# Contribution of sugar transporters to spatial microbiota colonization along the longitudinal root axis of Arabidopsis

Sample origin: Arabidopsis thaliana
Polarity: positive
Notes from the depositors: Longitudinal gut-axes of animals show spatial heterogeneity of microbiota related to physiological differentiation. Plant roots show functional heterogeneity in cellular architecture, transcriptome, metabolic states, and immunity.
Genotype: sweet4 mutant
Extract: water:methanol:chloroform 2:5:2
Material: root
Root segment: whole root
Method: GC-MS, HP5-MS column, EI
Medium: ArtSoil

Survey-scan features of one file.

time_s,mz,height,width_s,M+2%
1331,361.2,5.1e4,2,17
1373,281.0,8.8e4,3,19
1373,73.1,8.5e4,3,-
1373,221.1,1.1e5,2,14
1373,355.1,1.0e5,2,25
1373,429.1,8.0e4,2,29
1373,295.1,3.8e4,2,22
1373,341.0,2.8e4,2,26
1383,297.1,4.2e4,2,-
1399,129.1,4.6e4,2,-
1399,343.3,4.3e4,2,6
1399,382.4,4.1e4,2,6
1411,69.1,3.0e4,2,-
1411,83.1,7.1e4,2,-
1411,129.0,5.4e4,2,-
1411,255.2,5.2e4,2,18
1411,394.4,4.5e4,2,7
1411,133.1,3.0e4,2,-
1411,484.5,4.4e4,2,11
1421,73.1,8.4e4,4,-
1421,217.1,6.1e4,3,-
1421,393.2,5.4e4,2,-
1421,450.2,3.2e4,2,23
1421,361.2,2.8e4,2,18
1422,221.1,7.7e4,3,13
1422,355.1,6.8e4,3,25
1422,281.0,6.4e4,3,19
1422,429.1,5.2e4,3,-
1435,95.1,9.0e4,2,-
1435,75.0,7.6e4,3,-
1435,160.1,5.2e4,2,-
1435,143.1,4.7e4,2,-
1435,149.1,4.6e4,3,-
1435,71.1,4.4e4,2,-
1435,173.1,4.1e4,2,-
1435,79.1,3.9e4,3,-
1435,203.1,3.4e4,2,-
1435,97.1,3.0e4,2,-
1435,396.4,3.3e5,2,6
1435,357.4,3.1e5,2,4
1435,129.1,2.8e5,2,21
1435,381.4,1.3e5,2,6
1435,73.1,9.4e4,3,-
1435,121.1,9.3e4,2,-
1435,145.1,9.3e4,2,-
1435,255.2,8.4e4,2,9
1435,356.3,8.2e4,2,-
1435,107.1,8.0e4,2,-
1435,119.1,7.9e4,2,-
1435,133.1,6.9e4,2,-
1435,159.1,6.9e4,2,-
1435,161.1,6.5e4,2,-
1435,81.1,6.5e4,2,-
1435,109.1,5.9e4,2,-
1435,105.1,5.9e4,2,-
1435,275.3,5.8e4,2,4
1435,217.1,5.6e4,3,17
1435,135.1,5.5e4,2,-
1435,163.1,5.2e4,2,23
1435,213.1,4.7e4,2,-
1435,93.1,4.5e4,2,-
1435,120.1,4.5e4,2,-
1435,85.1,4.3e4,2,-
1435,471.4,4.2e4,2,12
1435,69.1,4.1e4,3,-
1435,91.1,3.7e4,2,-
1435,123.1,3.3e4,2,-
1435,111.1,3.3e4,2,23
1435,175.1,3.1e4,2,-
1435,146.1,2.9e4,2,-
1435,83.1,2.9e4,2,-
1435,155.1,2.9e4,2,-
1435,215.2,2.8e4,2,-
1436,486.5,1.3e5,2,12
1480,221.1,4.6e4,3,-
1480,281.0,4.5e4,4,18
1480,429.1,2.9e4,3,-
1481,355.1,4.2e4,3,24
1550,221.1,3.4e4,4,15
1550,355.1,2.9e4,4,24
